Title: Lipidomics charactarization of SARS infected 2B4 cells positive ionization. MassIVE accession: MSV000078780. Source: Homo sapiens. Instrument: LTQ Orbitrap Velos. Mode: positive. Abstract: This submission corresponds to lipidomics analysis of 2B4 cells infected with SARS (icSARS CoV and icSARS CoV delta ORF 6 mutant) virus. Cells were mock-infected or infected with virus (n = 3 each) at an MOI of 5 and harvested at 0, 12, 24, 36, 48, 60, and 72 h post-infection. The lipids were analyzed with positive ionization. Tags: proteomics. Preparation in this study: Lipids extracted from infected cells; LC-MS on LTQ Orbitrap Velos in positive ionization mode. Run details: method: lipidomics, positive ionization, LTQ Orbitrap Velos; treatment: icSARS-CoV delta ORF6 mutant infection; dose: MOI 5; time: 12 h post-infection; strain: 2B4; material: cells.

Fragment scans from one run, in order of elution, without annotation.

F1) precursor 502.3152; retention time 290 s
361.2073 / 17.1
404.8022 / 7.8
415.1779 / 9.8
466.0876 / 4.5
467.0758 / 4.3
472.1101 / 4.9
484.1648 / 28.0
485.2800 / 100.0
493.3629 / 6.9
494.3011 / 4.2

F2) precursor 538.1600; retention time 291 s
149.0446 / 65.4
167.0550 / 28.7
281.0507 / 50.6
282.0511 / 22.7
283.0475 / 60.4
299.0609 / 87.5
300.0615 / 42.3
301.0582 / 100.0
346.9731 / 29.1
417.0331 / 59.3

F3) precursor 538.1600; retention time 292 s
281.0164 / 8.8
282.0009 / 4.7
283.0101 / 10.3
505.1200 / 38.8
519.5074 / 2.4
520.3829 / 15.4
521.1573 / 100.0
521.9836 / 2.2

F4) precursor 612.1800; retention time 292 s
149.0448 / 64.8
221.0841 / 56.3
285.0092 / 100.0
286.0086 / 45.4
287.0060 / 89.0
299.0615 / 40.8
301.0578 / 44.0
355.0695 / 55.6
357.0667 / 88.9
402.9814 / 35.6

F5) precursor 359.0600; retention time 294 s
91.0573 / 19.6
93.0541 / 10.0
136.0389 / 9.9
151.0724 / 7.0
238.0494 / 44.9
286.0090 / 12.4
287.0061 / 72.8
288.0065 / 54.3
289.0034 / 75.0
359.0646 / 100.0

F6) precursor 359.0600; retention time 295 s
224.0287 / 18.8
237.9912 / 44.4
269.0291 / 42.3
270.0436 / 17.3
270.9535 / 65.4
289.0891 / 11.7
329.1996 / 30.1
331.2540 / 9.9
341.2709 / 100.0
342.2498 / 61.5

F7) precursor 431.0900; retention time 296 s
98.9841 / 100.0
149.0446 / 9.4
158.9637 / 26.0
208.9528 / 27.4
210.9499 / 13.0
343.0148 / 12.5
359.0280 / 7.3
360.0280 / 7.2
361.0253 / 30.7
413.0754 / 5.4

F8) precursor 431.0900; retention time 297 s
158.9266 / 11.6
208.9396 / 6.9
318.8813 / 46.6
320.8859 / 100.0
340.9772 / 10.6
341.9925 / 12.9
342.9884 / 75.5
360.9924 / 5.9
413.1652 / 22.3
414.2174 / 11.6

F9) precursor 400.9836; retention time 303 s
151.0725 / 0.7
163.0723 / 2.7
164.9207 / 0.6
179.0670 / 0.6
180.8952 / 0.7
233.1517 / 0.7
283.2622 / 0.6
311.2940 / 0.9
384.9534 / 0.8
400.9838 / 100.0

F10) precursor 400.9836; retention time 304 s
201.1934 / 15.2
299.2529 / 11.7
300.1519 / 31.4
301.1978 / 12.4
329.2709 / 17.5
371.2089 / 21.5
382.3091 / 17.3
383.2160 / 100.0
384.2825 / 45.2
385.9596 / 23.4

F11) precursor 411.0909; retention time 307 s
102.1122 / 22.4
274.8860 / 12.1
296.0403 / 15.2
296.9784 / 100.0
369.2502 / 40.6
370.6933 / 91.4
392.2168 / 18.3
393.2210 / 73.5
394.1390 / 16.3
402.4906 / 18.0

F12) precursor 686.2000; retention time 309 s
431.0845 / 3.8
590.8498 / 24.0
591.8136 / 95.9
592.8043 / 22.0
608.8090 / 4.2
609.8339 / 15.5
610.8132 / 4.3
668.8310 / 100.0
669.4890 / 3.2

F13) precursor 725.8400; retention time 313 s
611.9391 / 4.1
631.7209 / 8.4
638.7034 / 2.3
684.7567 / 100.0
685.7061 / 2.3
696.8755 / 2.5
702.8483 / 24.0
707.9565 / 11.0
708.8165 / 46.0
714.0352 / 3.9

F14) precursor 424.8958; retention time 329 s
158.9225 / 100.0
311.1020 / 9.1
330.8741 / 10.2
383.9117 / 10.3
389.1834 / 5.8
395.1266 / 4.7
406.1116 / 18.3
407.1365 / 33.6
408.1457 / 5.5
415.8426 / 5.3

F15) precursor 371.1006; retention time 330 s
91.0573 / 15.9
149.0447 / 3.0
266.9983 / 4.8
268.9778 / 8.4
281.0510 / 2.6
285.0091 / 100.0
299.0614 / 5.0
339.0385 / 2.8
355.0695 / 41.2

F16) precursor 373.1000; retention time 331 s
91.0573 / 23.8
93.0542 / 4.8
268.9938 / 4.1
270.9744 / 5.3
283.0480 / 6.6
285.0091 / 21.9
286.0098 / 13.8
287.0063 / 100.0
301.0587 / 8.8
357.0665 / 9.4

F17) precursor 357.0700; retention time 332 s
91.0574 / 18.9
93.0541 / 3.3
268.9945 / 3.5
269.9788 / 2.5
270.9749 / 8.0
285.0093 / 31.3
286.0094 / 35.2
287.0064 / 100.0
341.0356 / 3.0
357.0668 / 85.3

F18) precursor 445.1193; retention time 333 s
149.0445 / 38.8
158.9636 / 51.6
167.0550 / 12.9
225.0427 / 10.4
304.8680 / 14.1
324.9857 / 11.3
341.0167 / 44.9
345.9379 / 9.8
359.0276 / 100.0
398.8550 / 52.9

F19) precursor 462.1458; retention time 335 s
268.9224 / 23.1
291.9381 / 100.0
309.9496 / 25.7
362.9083 / 64.5
367.9178 / 18.3
385.9240 / 22.6
386.8770 / 31.1
402.9624 / 76.7
404.9419 / 37.5
444.0267 / 60.2

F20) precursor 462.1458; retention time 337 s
347.9138 / 6.8
367.8931 / 31.8
385.8423 / 6.7
420.8693 / 18.0
427.2367 / 4.0
444.0392 / 23.6
445.0602 / 100.0
445.8294 / 4.9
452.9905 / 3.8
453.9721 / 3.2

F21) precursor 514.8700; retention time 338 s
401.0422 / 3.3
415.2272 / 3.6
454.8827 / 3.0
472.8528 / 3.7
473.8272 / 100.0
491.8285 / 19.3
496.1667 / 3.8
497.7056 / 47.9

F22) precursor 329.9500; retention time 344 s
215.9552 / 5.4
225.0929 / 10.2
252.9827 / 6.8
254.0324 / 10.2
288.2025 / 5.6
288.8885 / 55.7
311.3106 / 39.9
312.0610 / 100.0
312.9642 / 24.4
321.1612 / 9.6

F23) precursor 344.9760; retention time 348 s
250.8188 / 12.7
285.0481 / 6.6
288.3246 / 4.5
299.2321 / 4.7
309.2319 / 4.9
315.0392 / 3.6
326.1068 / 21.8
327.0999 / 100.0
328.1609 / 19.1
328.9629 / 20.9

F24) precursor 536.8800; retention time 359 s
115.9639 / 25.0
149.0445 / 51.7
167.0551 / 16.0
229.9562 / 13.0
281.0504 / 59.6
299.0609 / 100.0
344.9756 / 32.7
396.8580 / 47.2
414.8687 / 22.2
520.9169 / 18.2

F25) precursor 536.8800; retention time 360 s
281.0006 / 24.5
281.9998 / 8.1
494.8152 / 5.0
495.8450 / 31.3
503.0883 / 33.4
504.0936 / 21.1
513.8277 / 7.0
519.0872 / 100.0
520.1036 / 59.0
520.7851 / 2.7

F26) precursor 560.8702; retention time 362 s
158.8885 / 100.0
447.0264 / 24.4
449.0582 / 15.7
466.7968 / 22.7
489.0278 / 16.2
519.9249 / 19.9
542.2574 / 25.7
543.3007 / 65.8
544.0652 / 42.8
552.2025 / 17.8

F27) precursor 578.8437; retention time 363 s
158.9191 / 51.6
464.8991 / 22.2
484.8836 / 12.8
534.6631 / 10.4
537.8892 / 24.3
549.2486 / 15.6
560.4360 / 52.8
561.3986 / 100.0
563.1868 / 11.1
570.0210 / 25.4

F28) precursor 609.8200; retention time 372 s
149.0444 / 10.7
176.1210 / 5.9
221.0832 / 26.9
239.0944 / 10.3
274.1367 / 5.5
281.0521 / 10.5
285.0092 / 29.8
299.0605 / 21.7
355.0693 / 100.0
568.4870 / 5.3

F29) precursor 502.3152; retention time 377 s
119.0857 / 45.2
121.0268 / 46.0
133.0858 / 100.0
158.9637 / 54.6
165.0918 / 38.4
209.1157 / 51.4
222.9669 / 38.2
296.2262 / 42.7
361.9064 / 52.7
479.8703 / 38.9

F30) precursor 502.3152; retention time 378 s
361.2406 / 13.4
415.2927 / 9.6
459.7724 / 9.9
460.8350 / 54.1
461.8682 / 58.2
478.8438 / 10.1
479.9365 / 11.1
484.0511 / 24.6
485.2057 / 100.0
485.8880 / 18.4

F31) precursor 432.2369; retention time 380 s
98.9840 / 100.0
119.0852 / 8.0
133.0857 / 9.2
208.9525 / 14.7
210.9494 / 15.4
344.0145 / 10.5
360.0267 / 5.4
361.0250 / 9.6
362.0245 / 28.3
414.0791 / 12.1

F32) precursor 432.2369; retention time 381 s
320.8729 / 44.8
322.8748 / 31.5
343.0002 / 11.2
343.9923 / 29.9
397.0964 / 20.9
402.1828 / 8.8
414.2031 / 36.1
415.1806 / 100.0
423.0295 / 7.3
423.8432 / 10.9

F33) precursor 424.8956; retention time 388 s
158.9222 / 100.0
311.0377 / 6.3
330.9810 / 7.5
350.2017 / 3.9
383.8686 / 8.4
389.1268 / 7.3
395.2307 / 4.7
406.1487 / 36.9
407.1385 / 46.6
408.0030 / 8.5

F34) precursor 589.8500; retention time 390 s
548.7649 / 3.5
571.5540 / 4.5
572.7879 / 100.0
573.4003 / 14.1

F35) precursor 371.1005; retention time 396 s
91.0573 / 15.1
149.0446 / 2.4
266.9985 / 4.0
268.9775 / 7.2
281.0506 / 3.2
285.0090 / 100.0
299.0614 / 4.9
339.0370 / 2.4
355.0690 / 39.3

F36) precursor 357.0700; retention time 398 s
91.0574 / 19.1
93.0542 / 4.0
268.9940 / 5.2
269.9784 / 3.2
270.9749 / 7.6
285.0092 / 37.0
286.0095 / 40.4
287.0064 / 100.0
341.0359 / 3.4
357.0671 / 93.1

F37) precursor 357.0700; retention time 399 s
257.0366 / 11.4
266.9374 / 30.6
267.9525 / 32.3
268.9561 / 100.0
270.9651 / 3.5
285.9893 / 4.2
286.9638 / 11.9
339.1847 / 11.8
340.0773 / 3.5
340.9989 / 11.3

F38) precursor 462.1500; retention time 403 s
347.9376 / 4.7
367.9634 / 9.1
385.9088 / 2.9
420.8890 / 8.2
427.1608 / 15.9
432.2373 / 4.5
444.2762 / 30.4
445.0988 / 100.0
446.0528 / 3.1
453.0077 / 4.5

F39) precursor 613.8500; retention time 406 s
356.0396 / 9.9
357.0242 / 23.2
358.0576 / 15.1
359.0570 / 6.0
572.8422 / 100.0
590.8079 / 22.7
595.4073 / 16.8
596.1522 / 24.8
597.0192 / 28.4
605.0620 / 6.3

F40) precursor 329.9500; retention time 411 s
252.0904 / 5.9
253.9846 / 6.5
269.2470 / 6.3
283.1442 / 7.3
284.2889 / 9.8
288.9708 / 38.2
311.1996 / 67.3
312.1169 / 100.0
313.1052 / 64.3
321.1789 / 9.4

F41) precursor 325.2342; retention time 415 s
165.0590 / 6.5
209.0547 / 8.1
211.1126 / 37.8
230.8806 / 2.7
233.1365 / 3.5
255.1299 / 100.0
279.1556 / 6.0
290.1714 / 5.7
307.1360 / 15.6
308.1672 / 6.1

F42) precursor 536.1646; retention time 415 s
149.0448 / 52.9
167.0552 / 18.8
221.0841 / 11.5
225.0430 / 7.1
281.0508 / 60.3
299.0614 / 100.0
344.9762 / 33.3
359.0278 / 11.5
415.0360 / 12.4
520.9172 / 10.7

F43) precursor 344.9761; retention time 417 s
99.0439 / 14.1
174.8984 / 16.6
268.8856 / 15.9
268.9770 / 16.3
269.9777 / 10.3
286.8954 / 23.4
288.2889 / 38.6
326.0718 / 72.9
327.0724 / 100.0
344.9730 / 10.0

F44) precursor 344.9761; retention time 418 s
250.9587 / 4.0
285.1285 / 4.3
288.2715 / 4.0
299.1371 / 5.4
309.1538 / 4.6
315.1770 / 5.1
326.1122 / 21.5
327.1081 / 100.0
328.0872 / 19.4
328.9525 / 11.7

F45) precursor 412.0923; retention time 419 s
311.2621 / 11.3
330.0828 / 18.6
337.2995 / 19.2
366.1736 / 12.3
394.2225 / 100.0
395.1253 / 82.9
396.0297 / 11.6
402.8196 / 17.9
403.7163 / 17.5
412.0924 / 59.4

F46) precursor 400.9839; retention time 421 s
227.1003 / 16.9
299.1375 / 13.6
300.1043 / 18.5
301.2341 / 15.2
355.2510 / 21.1
371.1917 / 37.9
383.2148 / 100.0
384.1758 / 26.3
385.9117 / 36.7
392.8286 / 18.0

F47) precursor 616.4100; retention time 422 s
395.3133 / 64.6
412.3203 / 22.9
413.3238 / 90.6
431.3342 / 77.1
448.3416 / 23.4
449.3449 / 89.3
562.3744 / 96.9
580.3854 / 100.0
598.3959 / 73.5
616.4062 / 45.3

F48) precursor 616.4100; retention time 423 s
413.3105 / 2.6
431.3484 / 6.0
448.3444 / 3.5
449.3398 / 13.0
562.3753 / 10.6
580.3806 / 33.4
598.3724 / 100.0
599.0767 / 4.7

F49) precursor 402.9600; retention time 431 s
283.1662 / 22.1
289.0285 / 10.6
309.0582 / 13.9
345.7037 / 15.1
359.2424 / 11.6
367.2470 / 13.3
384.2483 / 31.6
385.1341 / 100.0
386.0321 / 33.1
387.8999 / 29.6

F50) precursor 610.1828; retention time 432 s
149.0449 / 13.2
221.0841 / 24.3
239.0946 / 13.6
281.0507 / 10.6
285.0092 / 35.6
299.0614 / 18.6
355.0695 / 100.0
400.9840 / 8.8
415.0347 / 8.2
418.9938 / 7.1

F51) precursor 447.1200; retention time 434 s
119.0853 / 100.0
120.0888 / 35.7
133.0645 / 31.8
134.0675 / 9.8
149.0444 / 12.4
149.0593 / 24.4
150.0626 / 13.0
158.9634 / 9.4
343.0158 / 17.8
361.0252 / 36.7

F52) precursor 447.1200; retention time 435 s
119.0289 / 12.4
120.0855 / 5.5
342.9827 / 4.1
401.1703 / 4.6
405.9856 / 3.5
417.1920 / 5.6
428.1893 / 9.0
429.2045 / 36.2
430.1454 / 9.1
431.0737 / 100.0

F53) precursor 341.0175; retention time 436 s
281.1800 / 11.6
285.2297 / 9.3
295.1700 / 8.3
305.2415 / 9.5
322.1753 / 11.1
323.1805 / 100.0
324.0829 / 30.3
325.0107 / 14.9
326.0938 / 14.9
331.8137 / 8.1

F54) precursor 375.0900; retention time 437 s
108.0443 / 14.8
251.1611 / 11.8
254.0447 / 23.3
287.0067 / 31.5
287.1379 / 100.0
288.0066 / 13.7
289.0038 / 45.6
339.2499 / 38.0
357.2166 / 20.4
359.0654 / 24.2

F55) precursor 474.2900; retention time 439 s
215.1534 / 5.9
360.0973 / 6.3
361.0318 / 8.4
379.8015 / 10.8
415.1933 / 50.1
433.9503 / 8.5
444.3167 / 4.7
451.8046 / 5.4
456.2453 / 100.0
457.2032 / 30.3

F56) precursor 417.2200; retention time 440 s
119.0854 / 100.0
120.0887 / 60.0
121.0919 / 16.1
139.0723 / 11.5
221.1503 / 15.3
233.1500 / 8.0
299.8909 / 5.3
346.9740 / 8.2
394.8627 / 24.6
400.9825 / 5.9

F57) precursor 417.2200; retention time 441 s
119.0458 / 46.9
120.0462 / 31.9
297.1603 / 13.4
371.1872 / 17.6
373.2407 / 14.6
375.7781 / 31.6
387.2341 / 22.6
399.2025 / 100.0
400.1491 / 40.4
400.9471 / 29.3

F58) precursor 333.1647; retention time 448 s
196.1302 / 18.4
213.1227 / 34.6
263.1387 / 7.3
287.1208 / 17.7
289.1755 / 5.7
291.1149 / 6.4
297.1108 / 8.1
305.1892 / 7.2
315.1836 / 50.0
316.1303 / 100.0

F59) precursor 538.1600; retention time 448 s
149.0446 / 53.4
281.0505 / 42.5
283.0480 / 43.2
299.0611 / 58.6
301.0583 / 75.7
417.0334 / 45.8
460.9509 / 100.0
520.0237 / 42.7
521.9172 / 83.3
522.9158 / 51.1

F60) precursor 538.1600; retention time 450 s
281.0130 / 6.0
283.0802 / 7.8
477.9200 / 13.0
496.8473 / 17.7
497.8578 / 8.2
505.0606 / 37.8
519.3992 / 13.2
520.1755 / 56.2
521.1093 / 100.0
521.7806 / 11.4
